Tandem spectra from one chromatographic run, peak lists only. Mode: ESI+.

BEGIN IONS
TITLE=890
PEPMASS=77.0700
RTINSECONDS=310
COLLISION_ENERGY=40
54.4778 2
59.0598 100
60.0438 68
66.7356 2
71.7985 2
75.3436 2
77.0701 85
END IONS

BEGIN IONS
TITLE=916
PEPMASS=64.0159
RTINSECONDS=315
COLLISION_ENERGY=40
61.8841 100
END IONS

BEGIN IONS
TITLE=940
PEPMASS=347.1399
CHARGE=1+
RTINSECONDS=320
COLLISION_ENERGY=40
66.9242 5
66.9366 6
90.0430 5
152.0703 15
196.0770 100
347.1412 48
END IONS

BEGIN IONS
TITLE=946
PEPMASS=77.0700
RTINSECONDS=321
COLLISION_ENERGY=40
50.1148 2
59.0598 100
60.0438 89
68.0910 2
75.1312 2
77.0700 90
END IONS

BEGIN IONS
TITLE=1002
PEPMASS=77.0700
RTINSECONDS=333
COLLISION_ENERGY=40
59.0598 100
60.0437 76
77.0700 86
END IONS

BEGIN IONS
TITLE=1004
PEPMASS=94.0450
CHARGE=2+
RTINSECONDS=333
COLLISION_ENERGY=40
59.2456 7
59.5211 10
62.0240 84
62.5241 8
67.0218 10
71.0291 100
71.5293 14
76.3420 7
82.5373 12
87.7857 8
109.5685 9
133.1007 8
158.9787 8
180.2573 8
END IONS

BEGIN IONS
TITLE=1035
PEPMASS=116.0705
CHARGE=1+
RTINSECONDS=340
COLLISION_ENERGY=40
70.0652 100
116.0705 28
END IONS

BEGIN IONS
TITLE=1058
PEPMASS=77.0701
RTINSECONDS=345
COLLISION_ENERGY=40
53.2663 3
59.0598 100
60.0438 70
62.5689 3
68.8692 4
77.0701 77
END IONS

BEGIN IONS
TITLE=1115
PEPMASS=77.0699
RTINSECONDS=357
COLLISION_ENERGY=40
59.0598 100
60.0438 72
77.0700 77
END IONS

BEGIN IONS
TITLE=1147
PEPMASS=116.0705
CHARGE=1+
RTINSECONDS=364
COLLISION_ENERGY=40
70.0651 100
116.0705 30
END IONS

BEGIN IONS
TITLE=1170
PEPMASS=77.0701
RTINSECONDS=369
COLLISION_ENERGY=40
54.1179 3
54.6160 3
55.9379 4
56.5737 3
59.0598 100
60.0438 81
70.6602 3
77.0701 100
END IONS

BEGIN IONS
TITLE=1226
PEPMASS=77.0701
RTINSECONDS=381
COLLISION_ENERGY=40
53.7868 2
59.0597 100
60.0437 87
65.0150 3
65.7286 2
77.0700 92
END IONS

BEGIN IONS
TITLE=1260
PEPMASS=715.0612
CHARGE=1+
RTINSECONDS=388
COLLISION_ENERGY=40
71.0370 16
73.0340 7
88.0635 24
90.0605 13
105.0900 2
177.0433 58
179.0403 100
181.0374 37
183.0347 3
285.0471 3
287.0451 4
END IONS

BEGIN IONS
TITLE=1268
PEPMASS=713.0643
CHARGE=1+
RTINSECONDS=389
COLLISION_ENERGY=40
71.0370 17
73.0340 6
88.0635 30
90.0606 12
105.0898 3
177.0433 87
179.0404 100
181.0374 22
285.0465 5
287.0439 3
END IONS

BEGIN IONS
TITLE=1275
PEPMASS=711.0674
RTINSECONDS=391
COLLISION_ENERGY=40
71.0370 19
73.0341 3
88.0635 30
90.0605 6
105.0899 3
177.0433 100
179.0403 67
181.0376 6
283.0497 3
285.0465 4
END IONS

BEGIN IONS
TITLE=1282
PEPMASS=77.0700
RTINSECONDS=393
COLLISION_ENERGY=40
53.5767 2
59.0598 100
59.6431 2
60.0438 69
72.0717 2
74.1343 2
77.0700 78
END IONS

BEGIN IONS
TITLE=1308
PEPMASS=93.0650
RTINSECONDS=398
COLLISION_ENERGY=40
56.6638 26
64.5898 29
66.0845 28
70.7285 30
77.3993 30
93.0649 100
END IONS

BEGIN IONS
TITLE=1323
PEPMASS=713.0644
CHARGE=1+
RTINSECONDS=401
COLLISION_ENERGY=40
71.0370 18
73.0340 4
88.0635 31
90.0605 10
105.0900 3
177.0433 85
179.0404 100
181.0374 20
285.0456 4
287.0451 3
END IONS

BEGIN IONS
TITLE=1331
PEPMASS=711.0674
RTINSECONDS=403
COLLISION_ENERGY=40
71.0370 16
73.0340 3
88.0635 25
90.0606 6
105.0898 3
177.0433 100
179.0403 63
181.0372 6
283.0494 3
285.0462 4
END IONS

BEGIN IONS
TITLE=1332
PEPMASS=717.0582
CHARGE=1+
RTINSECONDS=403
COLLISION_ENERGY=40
71.0370 15
73.0340 8
88.0634 23
90.0605 17
177.0432 37
179.0403 100
181.0373 56
183.0345 8
285.0458 2
287.0432 3
END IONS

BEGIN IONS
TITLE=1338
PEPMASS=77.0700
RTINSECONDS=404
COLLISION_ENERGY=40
57.7567 2
59.0597 100
60.0437 77
65.2846 2
77.0700 91
END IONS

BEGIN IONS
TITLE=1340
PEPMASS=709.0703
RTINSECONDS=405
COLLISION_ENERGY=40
71.0370 14
88.0635 24
90.0606 3
105.0901 2
177.0433 100
179.0403 29
283.0493 3
285.0458 2
END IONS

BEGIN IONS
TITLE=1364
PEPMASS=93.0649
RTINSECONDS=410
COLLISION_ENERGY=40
57.1656 28
58.8327 28
65.5610 38
74.0809 37
93.0650 100
END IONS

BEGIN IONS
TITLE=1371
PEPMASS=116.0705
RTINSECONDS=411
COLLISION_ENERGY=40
70.0651 100
116.0706 27
END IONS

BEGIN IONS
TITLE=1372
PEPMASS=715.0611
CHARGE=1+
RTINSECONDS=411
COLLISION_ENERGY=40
71.0370 17
73.0340 7
88.0635 27
90.0605 13
105.0898 2
177.0433 55
179.0403 100
181.0374 38
183.0342 2
285.0445 3
287.0420 3
END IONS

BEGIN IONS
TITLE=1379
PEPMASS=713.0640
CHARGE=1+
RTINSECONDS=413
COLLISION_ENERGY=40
71.0370 22
73.0340 6
88.0635 34
90.0606 11
105.0900 3
177.0433 86
179.0403 100
181.0374 24
285.0473 5
287.0441 3
END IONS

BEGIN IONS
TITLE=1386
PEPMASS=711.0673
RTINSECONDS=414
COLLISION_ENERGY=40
71.0370 15
73.0339 2
88.0635 31
90.0605 7
105.0899 3
177.0433 100
179.0403 68
181.0376 6
285.0458 3
END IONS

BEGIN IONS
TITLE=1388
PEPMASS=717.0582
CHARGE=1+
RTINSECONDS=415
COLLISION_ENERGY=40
71.0370 16
73.0340 8
88.0635 24
90.0605 19
105.0901 2
177.0433 40
179.0403 100
181.0374 56
183.0345 7
287.0433 3
END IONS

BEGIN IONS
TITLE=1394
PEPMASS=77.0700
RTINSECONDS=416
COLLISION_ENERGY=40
59.0598 100
60.0438 67
60.6928 3
61.6860 2
74.2690 2
77.0701 76
END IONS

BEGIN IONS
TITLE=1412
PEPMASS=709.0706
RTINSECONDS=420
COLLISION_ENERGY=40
71.0371 13
88.0635 24
90.0607 3
105.0900 2
177.0434 100
179.0404 31
283.0483 3
END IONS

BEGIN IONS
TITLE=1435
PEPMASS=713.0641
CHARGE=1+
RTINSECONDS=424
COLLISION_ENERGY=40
71.0370 17
73.0340 4
88.0635 32
90.0605 10
105.0900 3
177.0434 88
179.0403 100
181.0374 22
285.0468 4
287.0434 2
END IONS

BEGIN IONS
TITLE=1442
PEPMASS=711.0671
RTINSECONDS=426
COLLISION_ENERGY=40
71.0370 16
73.0339 3
88.0635 34
90.0605 7
105.0900 3
177.0433 100
179.0403 68
181.0374 8
283.0500 3
285.0462 4
END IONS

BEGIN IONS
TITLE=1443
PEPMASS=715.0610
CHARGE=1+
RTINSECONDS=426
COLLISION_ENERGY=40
71.0370 17
73.0340 9
88.0635 30
90.0606 13
105.0901 3
177.0433 58
179.0403 100
181.0374 38
183.0343 3
285.0461 3
287.0435 3
END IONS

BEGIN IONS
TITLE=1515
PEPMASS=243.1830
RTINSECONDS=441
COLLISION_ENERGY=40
104.1068 100
END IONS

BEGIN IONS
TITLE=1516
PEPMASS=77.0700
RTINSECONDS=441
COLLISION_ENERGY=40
59.0598 100
60.0437 76
77.0700 88
END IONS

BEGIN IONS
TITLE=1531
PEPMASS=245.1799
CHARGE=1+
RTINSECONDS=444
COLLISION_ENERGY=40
104.1068 100
112.0505 3
END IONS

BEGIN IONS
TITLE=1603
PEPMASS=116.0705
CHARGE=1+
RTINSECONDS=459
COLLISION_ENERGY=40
70.0651 100
116.0705 27
END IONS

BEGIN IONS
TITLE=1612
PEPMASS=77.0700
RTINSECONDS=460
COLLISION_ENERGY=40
59.0598 100
60.0437 68
77.0700 82
END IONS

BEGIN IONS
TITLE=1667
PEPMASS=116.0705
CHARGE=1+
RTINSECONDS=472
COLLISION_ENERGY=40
70.0651 100
116.0705 27
END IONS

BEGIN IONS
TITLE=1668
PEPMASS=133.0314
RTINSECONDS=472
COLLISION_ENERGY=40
61.0109 4
69.0699 2
70.0732 9
86.0963 24
87.0262 8
87.0996 100
133.0319 3
END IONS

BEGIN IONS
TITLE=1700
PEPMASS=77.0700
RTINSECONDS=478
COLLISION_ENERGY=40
51.1309 2
59.0598 100
60.0438 76
73.2166 3
77.0700 79
END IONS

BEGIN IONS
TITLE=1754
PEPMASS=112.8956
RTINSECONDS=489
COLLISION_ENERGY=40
61.9507 5
72.0808 7
99.1039 6
112.8956 100
END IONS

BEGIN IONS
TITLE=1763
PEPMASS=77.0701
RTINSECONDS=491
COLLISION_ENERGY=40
51.0679 2
51.9968 2
59.0598 100
60.0438 77
63.3444 2
67.2580 2
67.6687 2
77.0700 87
END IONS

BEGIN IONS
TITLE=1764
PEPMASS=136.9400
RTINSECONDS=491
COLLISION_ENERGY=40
63.0301 95
68.0608 100
78.0621 88
END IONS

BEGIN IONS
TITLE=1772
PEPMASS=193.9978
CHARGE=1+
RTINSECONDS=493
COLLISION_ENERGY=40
60.2091 78
63.8087 77
83.3448 84
90.2682 87
128.9073 89
131.2134 100
END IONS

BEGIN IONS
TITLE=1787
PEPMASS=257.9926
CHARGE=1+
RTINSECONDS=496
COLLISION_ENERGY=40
148.0131 94
150.1833 82
209.9131 79
229.1868 74
237.7625 83
248.1675 85
249.2829 100
END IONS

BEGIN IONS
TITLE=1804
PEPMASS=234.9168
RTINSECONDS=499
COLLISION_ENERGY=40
52.8060 10
56.1118 12
58.2138 14
77.7610 13
85.1847 11
87.5551 13
117.2292 14
117.8695 16
134.7260 17
136.9399 100
151.6665 15
175.3434 14
222.5565 20
END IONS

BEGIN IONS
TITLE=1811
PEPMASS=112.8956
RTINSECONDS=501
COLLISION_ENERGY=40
55.0545 22
72.0807 63
83.9506 5
112.8956 100
END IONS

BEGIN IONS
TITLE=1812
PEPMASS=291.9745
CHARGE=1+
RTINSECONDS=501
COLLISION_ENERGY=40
51.0121 11
64.0098 11
97.0604 14
193.9982 100
249.7586 15
END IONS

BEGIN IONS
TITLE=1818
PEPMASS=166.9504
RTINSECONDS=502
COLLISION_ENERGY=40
55.0285 14
59.9934 12
76.7790 14
78.3720 15
121.0842 100
END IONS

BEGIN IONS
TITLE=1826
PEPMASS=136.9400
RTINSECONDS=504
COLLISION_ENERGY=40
51.8418 77
53.3088 71
53.7774 69
111.2348 87
117.1642 88
121.8605 100
127.7388 91
END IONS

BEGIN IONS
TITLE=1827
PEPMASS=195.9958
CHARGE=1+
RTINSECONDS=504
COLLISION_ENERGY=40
52.9353 80
56.8460 72
60.4910 82
62.3738 88
70.1321 80
72.8628 74
86.8822 77
114.2942 100
119.4527 90
123.8016 90
END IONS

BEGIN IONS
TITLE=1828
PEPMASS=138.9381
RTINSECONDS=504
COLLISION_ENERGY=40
54.4963 74
60.4454 94
76.6604 100
124.4042 96
END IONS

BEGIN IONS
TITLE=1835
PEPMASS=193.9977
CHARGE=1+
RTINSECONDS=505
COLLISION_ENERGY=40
57.3236 72
78.6893 72
80.3199 88
91.8248 100
178.6051 96
END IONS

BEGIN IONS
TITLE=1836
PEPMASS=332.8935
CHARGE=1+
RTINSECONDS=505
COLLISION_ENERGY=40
136.9401 100
END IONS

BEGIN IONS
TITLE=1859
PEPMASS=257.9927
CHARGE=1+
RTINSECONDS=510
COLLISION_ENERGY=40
65.6468 80
111.4300 94
155.9910 100
END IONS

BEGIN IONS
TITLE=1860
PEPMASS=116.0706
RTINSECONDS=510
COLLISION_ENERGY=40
70.0651 100
116.0705 28
END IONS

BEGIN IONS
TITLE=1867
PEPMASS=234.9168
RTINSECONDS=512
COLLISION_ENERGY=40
55.2257 11
57.1233 12
61.7302 9
69.6812 11
101.3826 12
101.7819 13
109.3869 16
122.1725 11
136.9400 100
END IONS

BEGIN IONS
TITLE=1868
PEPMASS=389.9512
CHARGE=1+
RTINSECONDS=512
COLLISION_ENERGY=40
136.9400 16
171.2113 2
193.9979 100
364.7671 2
END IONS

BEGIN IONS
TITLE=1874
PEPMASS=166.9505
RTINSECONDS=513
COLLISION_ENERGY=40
50.0349 33
74.9685 34
90.9180 42
118.9979 44
121.0842 100
129.9568 40
END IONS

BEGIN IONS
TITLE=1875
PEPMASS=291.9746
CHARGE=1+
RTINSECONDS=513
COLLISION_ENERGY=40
50.0627 7
55.9880 8
57.0411 9
73.9895 10
96.9849 11
193.9819 17
193.9977 100
278.1309 12
END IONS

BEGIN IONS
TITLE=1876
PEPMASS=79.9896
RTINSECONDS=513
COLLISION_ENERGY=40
57.5074 90
60.2336 93
73.7600 100
END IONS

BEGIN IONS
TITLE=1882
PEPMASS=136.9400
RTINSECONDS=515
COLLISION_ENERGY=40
55.5268 86
57.3801 75
62.7085 72
69.8259 89
80.3299 82
82.8186 85
89.3435 100
97.2585 92
106.0886 87
END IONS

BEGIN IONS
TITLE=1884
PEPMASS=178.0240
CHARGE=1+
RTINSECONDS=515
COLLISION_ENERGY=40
56.9418 82
57.4644 65
115.1348 100
131.2352 89
151.6512 82
END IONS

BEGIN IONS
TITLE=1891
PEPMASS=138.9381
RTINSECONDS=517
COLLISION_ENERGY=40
55.8214 87
68.2373 78
72.1172 88
87.4914 96
99.9818 89
114.5087 100
END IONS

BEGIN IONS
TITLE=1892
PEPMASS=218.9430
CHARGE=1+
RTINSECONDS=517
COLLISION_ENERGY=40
65.6858 12
71.3578 14
74.2376 15
78.5622 16
82.4091 12
85.4464 14
118.7820 15
136.9400 100
182.4736 14
193.0432 15
END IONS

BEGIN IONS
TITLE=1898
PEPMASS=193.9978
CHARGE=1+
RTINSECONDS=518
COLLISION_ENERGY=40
50.4305 77
50.6875 86
50.8812 71
51.0015 74
54.5884 83
55.7070 79
56.6805 81
58.4846 100
65.3477 87
77.4243 88
77.4637 91
96.4389 98
END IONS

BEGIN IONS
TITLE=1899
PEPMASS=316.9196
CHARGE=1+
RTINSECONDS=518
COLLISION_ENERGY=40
67.9155 3
69.0224 3
136.9400 100
162.0501 12
178.0236 22
301.7368 4
END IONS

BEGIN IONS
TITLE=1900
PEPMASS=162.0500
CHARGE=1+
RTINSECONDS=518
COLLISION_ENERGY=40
72.9833 8
117.8445 9
134.9145 9
162.0503 100
END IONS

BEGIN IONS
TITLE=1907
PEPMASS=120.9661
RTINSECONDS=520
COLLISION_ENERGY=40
62.3580 97
69.0027 91
75.4067 93
77.1905 91
79.2475 100
END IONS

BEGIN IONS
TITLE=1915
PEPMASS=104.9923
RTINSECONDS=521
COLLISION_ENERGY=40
66.1696 100
END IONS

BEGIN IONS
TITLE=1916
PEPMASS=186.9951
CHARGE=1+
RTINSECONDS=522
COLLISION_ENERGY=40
55.7444 3
62.5111 3
65.7692 3
67.9670 3
71.3920 3
104.9922 100
115.5629 3
125.3135 4
154.9288 4
END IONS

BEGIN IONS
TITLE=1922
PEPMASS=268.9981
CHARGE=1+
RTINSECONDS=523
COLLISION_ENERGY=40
104.9922 100
END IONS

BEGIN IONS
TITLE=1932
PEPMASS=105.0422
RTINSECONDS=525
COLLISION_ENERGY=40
52.8247 99
54.6729 84
59.2631 85
59.6855 87
63.6554 74
68.4854 83
88.1887 100
95.6889 98
END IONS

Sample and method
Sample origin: Mus musculus
Instrument: Thermo Q Exactive Orbitrap
Preparation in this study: Organoids washed in PBS, flash-frozen; extracted with 80% methanol and freeze-thaw, speedvac dried, resuspended in 80% acetonitrile; HILIC (XBridge BEH Amide) Q Exactive Orbitrap, polarity switching, m/z 60-900, data-dependent MS2.
Study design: Mouse embryonic stem cell derived eye organoids were analysed by LC-MS/MS without isotopic labeling to document the natural abundance of isotopic carbons in metabolites. Three biologically independent samples were collected with no treatment.
Genotype: wild type
Material: embryonic stem cell derived eye organoids
Extract: 80% methanol
Treatment: none (no isotopic labeling)
Strain: Rx-GFP knock-in EB5 embryonic stem cell line
Data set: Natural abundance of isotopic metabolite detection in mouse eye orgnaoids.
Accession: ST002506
